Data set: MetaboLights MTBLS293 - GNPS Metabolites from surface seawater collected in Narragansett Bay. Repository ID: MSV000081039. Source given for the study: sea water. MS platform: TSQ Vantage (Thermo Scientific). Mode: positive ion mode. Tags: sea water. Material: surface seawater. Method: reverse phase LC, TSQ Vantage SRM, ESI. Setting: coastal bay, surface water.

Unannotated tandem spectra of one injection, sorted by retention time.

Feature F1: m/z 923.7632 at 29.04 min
strong (>30%): 639.404 641.432
medium (5-30%): 319.188 321.108 627.464 640.527 864.575
weak (<5%): 320.146 613.469 625.434 639.905 771.698 788.207 804.674 855.804

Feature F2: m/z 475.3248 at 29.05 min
strong (>30%): 457.350
medium (5-30%): 260.068 365.374 406.855 414.316 415.360 417.329 431.298 432.223 433.193 456.399 458.269
weak (<5%): 392.316 429.104

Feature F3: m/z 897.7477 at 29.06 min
strong (>30%): 613.406 615.417 641.479
medium (5-30%): 319.144 321.185 614.560 616.548 640.486 642.502 838.430
weak (<5%): 599.588 601.407 639.410 769.674 772.446 791.315 840.508 868.040

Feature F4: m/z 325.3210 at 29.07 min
strong (>30%): 209.046 268.198 269.232 325.317
medium (5-30%): 142.936 147.059 190.229 191.122 223.178 265.103 279.113 289.014 295.308 298.187 305.314 307.047 308.178 310.261

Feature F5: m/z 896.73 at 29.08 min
strong (>30%): 896.739
medium (5-30%): 319.146 613.407 639.507
weak (<5%): 320.178 591.511 615.713 692.383 747.997 770.590 836.594

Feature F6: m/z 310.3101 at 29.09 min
strong (>30%): 113.879 142.030 156.110 170.116 212.093 226.156 228.116 240.190 254.256 275.265 293.264
medium (5-30%): 127.966 134.988 163.126 184.130 198.062 247.211 268.333

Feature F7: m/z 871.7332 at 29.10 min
strong (>30%): 593.303 613.457 614.504 615.457
medium (5-30%): 319.216 320.240 321.116 551.574 574.540 589.528 591.558 701.758 741.512 749.830 769.386 811.395 818.143 853.363

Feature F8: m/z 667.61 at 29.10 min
strong (>30%): 357.213 413.281 453.081 511.153 530.734 598.957 607.293 608.402 609.530 649.167 649.844
medium (5-30%): 365.395 443.272 547.389 599.604 631.363 639.493 650.637

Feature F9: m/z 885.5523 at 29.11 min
strong (>30%): 487.298 513.339
medium (5-30%): 514.440 575.348 583.396 601.405 629.326 631.357 868.612
weak (<5%): 512.450 557.411 563.881 615.422 628.560 657.442 658.314 668.404 867.871

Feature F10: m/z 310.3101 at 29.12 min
strong (>30%): 141.934 227.211 242.862 255.286 276.170 294.204
medium (5-30%): 113.994 127.935 129.131 135.015 142.982 157.125 170.083 184.049 185.205 199.240 241.248 248.261

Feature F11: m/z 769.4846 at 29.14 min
strong (>30%): 491.203 519.361
medium (5-30%): 751.428
weak (<5%): 301.284 479.009 513.523 633.747 669.006 689.278 727.727 740.138

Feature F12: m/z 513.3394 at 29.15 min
strong (>30%): 335.070 353.189 376.772 396.800 485.394 495.296 496.142 498.294
medium (5-30%): 273.119 344.835 432.388 441.437 445.398 450.101 455.176 470.125 473.354 477.247

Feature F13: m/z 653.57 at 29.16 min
strong (>30%): 653.562
medium (5-30%): 301.023 370.212 383.357 448.866 527.260 533.334 535.663 537.358 573.425 584.818 593.291 595.620 622.526 635.349
weak (<5%): 369.376 491.288 624.935

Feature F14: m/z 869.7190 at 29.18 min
strong (>30%): 319.175 613.374
medium (5-30%): 591.442 614.455 812.576 816.611 852.388
weak (<5%): 359.385 582.431 616.157 641.553 718.781 734.942 797.718 798.735 810.324 811.822 827.184

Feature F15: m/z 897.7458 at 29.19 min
strong (>30%): 614.386 615.577 641.412 642.397
medium (5-30%): 319.268 320.199 321.256 322.317 600.617 613.387 616.443 626.655 643.501 657.113 762.867 783.515 831.197 881.253

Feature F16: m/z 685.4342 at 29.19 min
strong (>30%): 367.103 373.276 389.060 428.738 445.228 457.291 509.225 513.455 537.258 569.545 622.444 666.270 667.186 667.691 668.231
medium (5-30%): 602.468 620.559 625.309

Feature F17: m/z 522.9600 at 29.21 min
strong (>30%): 463.197 484.947 486.907 504.284 505.205
medium (5-30%): 199.159 229.067 335.035 361.167 377.263 380.344 409.405 411.232 418.303 434.041 451.009 455.102 508.308

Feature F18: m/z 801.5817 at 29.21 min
strong (>30%): 505.420 545.295 613.544
medium (5-30%): 319.216 329.313 503.523 627.503 639.333 667.622 671.371 719.834 732.663 733.372 743.550 755.032 765.557 773.379 783.500

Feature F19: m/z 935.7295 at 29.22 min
strong (>30%): 875.426
medium (5-30%): 563.003 585.230 601.750 633.549 635.534 637.533 638.459 649.487 653.245 654.322 755.498 815.281 855.146 877.341 889.581
weak (<5%): 639.150 853.928

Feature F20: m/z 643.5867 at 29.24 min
strong (>30%): 525.022 527.057 625.437
medium (5-30%): 295.133 331.332 373.040 375.367 387.195 389.274 523.088 523.874 525.992 527.948 542.088 558.477 597.415 624.820 626.374

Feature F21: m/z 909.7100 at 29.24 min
strong (>30%): 613.209 613.746 653.502 849.500
medium (5-30%): 303.349 471.487 536.739 559.344 614.579 627.766 639.520 651.317 661.364 772.405 848.421 872.571 890.514 891.787

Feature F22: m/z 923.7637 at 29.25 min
strong (>30%): 319.275 639.523 640.480 641.465 642.436
medium (5-30%): 320.221 321.029 625.479 626.308 626.831 628.703 643.589 652.854 653.371 654.453 668.589 835.676 907.251

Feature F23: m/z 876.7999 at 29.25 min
strong (>30%): 577.554 817.375
medium (5-30%): 578.758 603.541 697.371 757.457 797.589 859.253
weak (<5%): 375.344 383.316 597.426 604.502 625.180 764.689 808.578 809.540 834.396 849.434

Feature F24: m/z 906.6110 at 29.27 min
strong (>30%): 603.663 605.475 606.468 845.441 846.660
medium (5-30%): 331.743 604.542 607.603 609.336 622.670 623.412 785.546 786.400 788.647 820.664 870.204 888.277 888.798

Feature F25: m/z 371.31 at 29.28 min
strong (>30%): 128.842 146.849 240.828 258.920
medium (5-30%): 110.909 329.147 355.122
weak (<5%): 220.177 240.005 288.932 290.236 313.253 325.346 343.113 344.329 353.141 354.290

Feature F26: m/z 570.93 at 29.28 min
strong (>30%): 316.920
medium (5-30%): 261.288 343.190 511.367 552.285 553.148
weak (<5%): 273.260 299.223 393.222 403.157 439.051 444.417 481.261 489.049 500.511 513.512 535.535 542.534

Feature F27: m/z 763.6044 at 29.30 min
strong (>30%): 393.243
medium (5-30%): 643.528 675.238 694.774 703.690 745.324
weak (<5%): 351.288 421.366 471.028 475.285 485.355 583.398 602.190 603.944 626.303 631.434 703.176 704.692

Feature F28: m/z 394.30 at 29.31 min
strong (>30%): 281.162 282.167
weak (<5%): 376.319

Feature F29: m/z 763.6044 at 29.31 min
strong (>30%): 393.315 394.246 704.419
medium (5-30%): 507.303 508.695 549.585 705.514 746.709
weak (<5%): 340.101 442.014 513.345 604.127 639.332 644.556 645.266 649.321 718.584 747.618

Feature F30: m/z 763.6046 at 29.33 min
strong (>30%): 393.164 394.306 395.267 645.281 705.451
medium (5-30%): 508.035 511.299 587.340 590.299 595.310 628.890 638.700 656.837 658.798 697.008 706.510 708.278 747.374

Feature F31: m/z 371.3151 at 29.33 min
strong (>30%): 128.889 146.881 240.888 258.968 260.029
medium (5-30%): 110.956 130.027 147.975 241.902 354.343
weak (<5%): 112.067 256.748 353.799

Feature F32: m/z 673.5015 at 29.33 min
strong (>30%): 319.193 375.234 655.492
medium (5-30%): 417.255 510.201 511.082 529.309 537.104 545.280 578.435 587.469 588.711 599.562 613.320 627.428 638.720 643.785 656.300

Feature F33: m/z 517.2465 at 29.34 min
strong (>30%): 399.283 457.130 470.965 473.134 498.118 499.377
medium (5-30%): 262.221 281.235 358.842 375.147 380.958 405.812 435.055 453.383 459.064 474.437 481.658 498.675

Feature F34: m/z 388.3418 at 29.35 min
strong (>30%): 206.973 342.074 345.198 360.167 369.891 371.170
medium (5-30%): 142.030 169.842 228.185 239.997 247.116 270.119 271.067 281.262 289.314 292.153 327.177 372.244

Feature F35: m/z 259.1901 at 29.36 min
strong (>30%): 128.925 146.911
medium (5-30%): 240.861
weak (<5%): 110.920 122.884

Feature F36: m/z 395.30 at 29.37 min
strong (>30%): 282.051 283.099
medium (5-30%): 191.229 242.940 281.277 314.102 327.300 338.252 367.133 377.224 379.174
weak (<5%): 132.052 199.052 259.159 260.115 263.082 277.266 350.196

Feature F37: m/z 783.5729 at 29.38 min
strong (>30%): 393.234
medium (5-30%): 413.445 723.300 765.574
weak (<5%): 281.217 412.909 527.410 555.284 573.620 579.473 605.303 677.219

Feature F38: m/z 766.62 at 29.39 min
strong (>30%): 394.350 395.243 706.054 706.659
medium (5-30%): 393.234 414.139 446.476 585.514 612.469 630.732 638.777 656.007 664.672 684.451 707.672 730.341 748.201 749.489

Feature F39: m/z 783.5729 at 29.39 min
strong (>30%): 393.220 394.235 413.312 414.374
medium (5-30%): 313.141 476.191 510.700 552.723 666.550 673.087 702.555 724.495 749.192 766.563
weak (<5%): 539.125 612.182 716.746 765.657

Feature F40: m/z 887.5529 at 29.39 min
strong (>30%): 513.166 514.223 517.231 630.281 750.540
medium (5-30%): 393.309 401.730 487.445 507.145 589.491 601.693 602.248 617.537 631.215 693.450 700.877 701.499 827.603

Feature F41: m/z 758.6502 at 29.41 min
strong (>30%): 512.912 523.972 544.495 561.520 612.515 651.574 676.078 699.671 700.532 705.028 712.010 722.192 728.375 730.439
medium (5-30%): 249.150 472.249 505.975 640.325

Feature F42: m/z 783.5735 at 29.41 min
strong (>30%): 393.320 394.261 559.534 665.554
medium (5-30%): 312.969 395.152 414.110 415.491 438.284 515.686 524.496 533.045 551.394 575.083 641.450 659.328 725.480 767.293

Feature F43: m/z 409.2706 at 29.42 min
strong (>30%): 326.390 349.414 391.197
medium (5-30%): 257.314 264.246 280.997 296.180 297.269 311.147 319.162 328.307 352.386 353.093 358.266 364.064 365.167 367.310 395.907

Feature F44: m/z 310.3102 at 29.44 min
strong (>30%): 113.971 128.158 142.022 156.109 170.007 184.101 212.123 228.192 240.192 247.248 254.257 275.203 293.196
medium (5-30%): 148.981 163.147 191.042 226.219 268.295

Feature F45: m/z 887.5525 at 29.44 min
strong (>30%): 517.016 590.846 591.481 631.550 811.785 827.564 841.574 869.552
medium (5-30%): 393.279 488.552 511.246 513.407 514.068 603.581 605.442 721.962 758.918 851.671

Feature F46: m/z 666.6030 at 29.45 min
strong (>30%): 606.282 607.336
medium (5-30%): 351.425 395.316 422.730 483.506 504.220 530.564 547.404 554.380 562.182 569.430 582.478 588.226 598.906 635.950 648.573 649.417

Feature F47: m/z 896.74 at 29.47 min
strong (>30%): 896.731
medium (5-30%): 319.111 613.418 639.485
weak (<5%): 341.969 556.813 599.478 622.415 628.421 640.412 691.927 760.508 836.386 838.416 852.319 860.296

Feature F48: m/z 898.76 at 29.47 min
strong (>30%): 321.229 613.442 615.459 641.491
medium (5-30%): 319.108 599.384 614.759 616.279 642.482 880.509
weak (<5%): 470.265 577.319 578.629 579.518 585.708 625.839 640.466 838.499

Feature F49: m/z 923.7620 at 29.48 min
strong (>30%): 319.221 639.447 641.560
medium (5-30%): 321.287 627.586 804.418 864.358
weak (<5%): 415.174 428.934 540.691 603.753 611.426 642.524 668.631 751.670 804.966 808.379 894.944

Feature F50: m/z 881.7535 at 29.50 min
strong (>30%): 603.292 625.535 761.308 821.401 863.660
medium (5-30%): 467.174 644.117 675.329 764.516 797.665 798.802 817.635 835.373 845.263 846.518 849.149

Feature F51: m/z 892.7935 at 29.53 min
strong (>30%): 484.809 712.217 832.461
medium (5-30%): 406.780 551.575 601.560 619.875 634.417 748.738 756.031 812.422 824.347 834.310 836.277 846.150 857.474 874.411 876.082

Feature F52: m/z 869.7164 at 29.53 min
strong (>30%): 593.270 613.551 614.516 615.441 811.433
medium (5-30%): 319.207 513.800 515.603 518.386 531.251 533.409 573.340 601.242 753.292 755.552 821.656 825.506 853.705

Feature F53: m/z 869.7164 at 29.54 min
strong (>30%): 319.282 613.413
medium (5-30%): 574.375 734.827 852.389 869.711
weak (<5%): 572.552 577.934 587.657 614.768 615.562 673.281 700.665 726.420 750.691 754.289 786.558 812.433

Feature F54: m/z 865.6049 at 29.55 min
strong (>30%): 495.300 805.385
medium (5-30%): 393.269 745.872 804.612 807.541
weak (<5%): 533.199 564.483 583.095 611.355 660.361 696.117 738.300 745.254 819.051 833.519 837.042 863.901

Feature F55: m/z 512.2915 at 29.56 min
strong (>30%): 494.262 495.258
medium (5-30%): 283.951 333.181 350.240 358.305 359.168 376.318 383.106 386.815 430.102 451.365 454.130 457.373 465.758 469.425 484.442 496.481

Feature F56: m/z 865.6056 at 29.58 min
strong (>30%): 393.337 495.286 496.255 806.552 808.441
medium (5-30%): 394.404 492.892 605.401 675.739 688.498 705.310 745.514 746.505 797.712 805.599 836.409 847.859 848.505

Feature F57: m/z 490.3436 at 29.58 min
strong (>30%): 473.166
medium (5-30%): 431.242 462.194 472.196 473.687
weak (<5%): 256.765 316.991 330.917 347.142 355.003 408.156 445.248 449.955 453.663 458.718 469.182 471.326

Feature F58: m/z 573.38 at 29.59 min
strong (>30%): 318.943
medium (5-30%): 316.984 319.997 343.168 411.103 504.798 509.247 554.452 555.321
weak (<5%): 446.356 457.046 462.146 472.132 513.294 525.255 527.295 527.833 545.280

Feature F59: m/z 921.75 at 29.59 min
strong (>30%): 861.513
medium (5-30%): 449.220 601.116 605.706 619.393 638.550 639.291 665.141 717.484 801.120 801.676 859.816 860.421 860.993 865.663 903.755
weak (<5%): 573.313 804.901

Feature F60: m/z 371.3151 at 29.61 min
strong (>30%): 128.861 146.876 240.872 258.943
medium (5-30%): 110.899
weak (<5%): 240.207 258.325 353.138

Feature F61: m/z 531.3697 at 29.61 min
strong (>30%): 434.093 462.775 485.081 487.362 494.963 502.133 513.206 514.208
medium (5-30%): 363.921 396.053 404.012 411.428 458.405 459.401 461.982 473.193 475.396 494.163

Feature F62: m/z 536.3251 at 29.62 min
strong (>30%): 375.289 377.159 450.123 455.418 468.097 517.438 518.408 519.444
medium (5-30%): 226.283 267.254 311.338 336.221 398.261 404.281 404.982 416.409 478.890 508.148

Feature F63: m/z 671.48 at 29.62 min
strong (>30%): 319.264 375.268 509.148
medium (5-30%): 347.092 365.176 393.273 473.924 510.029 551.125 597.161 653.293 654.282
weak (<5%): 359.381 376.338 523.039 598.227 633.074 635.604

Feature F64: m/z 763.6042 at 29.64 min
strong (>30%): 393.262
medium (5-30%): 703.324
weak (<5%): 415.331 495.317 507.477 537.608 585.169 626.968 635.415 645.102 684.658 704.064 709.987 745.143

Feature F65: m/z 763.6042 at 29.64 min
strong (>30%): 393.208 394.199
medium (5-30%): 479.124 501.212 602.212 603.201 644.751 655.971 658.321 704.539 706.203 734.474
weak (<5%): 281.295 478.499 578.390 660.594 682.521 746.306

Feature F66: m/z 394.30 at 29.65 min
strong (>30%): 281.151 282.130
medium (5-30%): 377.148
weak (<5%): 311.272 312.176 352.375 353.202 365.842

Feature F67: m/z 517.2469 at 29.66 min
strong (>30%): 262.975 448.960 473.197 474.369 499.394
medium (5-30%): 312.984 370.006 393.261 413.350 418.224 433.060 459.214 470.557 471.809 481.361 485.143 489.234 498.376

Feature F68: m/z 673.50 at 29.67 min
strong (>30%): 319.102 320.253 375.251 376.144
medium (5-30%): 321.129 377.379 456.947 503.502 528.967 556.372 592.457 595.662 611.297 613.390 654.533 655.245 655.764 673.497

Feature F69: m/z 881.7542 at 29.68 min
strong (>30%): 599.520 625.531 822.430
medium (5-30%): 500.317 577.363 603.696 613.432 626.237 642.565 724.571 728.418 745.739 797.422 806.478 824.384 836.809 838.323 864.518

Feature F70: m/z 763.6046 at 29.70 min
strong (>30%): 705.558
medium (5-30%): 393.013 394.351 431.117 468.364 509.296 585.515 606.370 645.357 645.952 649.250 658.741 700.466 705.032 707.377 711.427 719.058 747.521

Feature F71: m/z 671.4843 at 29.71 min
strong (>30%): 319.175 375.164 376.294
medium (5-30%): 320.127 347.144 381.018 467.209 509.384 510.015 535.997 547.993 553.341 562.072 603.464 604.778 654.097 654.939 655.480

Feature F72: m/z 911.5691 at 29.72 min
strong (>30%): 513.307
medium (5-30%): 514.203 583.233 613.733 615.575 655.571 657.206
weak (<5%): 613.218 654.527 851.739

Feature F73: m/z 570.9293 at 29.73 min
strong (>30%): 316.769
medium (5-30%): 552.495 553.547
weak (<5%): 362.389 403.226 471.091 472.489 485.006 501.555 511.481 513.185 525.221 542.241

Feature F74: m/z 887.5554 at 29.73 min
strong (>30%): 336.044 443.122 488.386 516.982 572.476 588.418 591.181 599.181 602.822 609.351 616.633 726.742 749.057 750.848 758.596 818.820 826.559 869.555
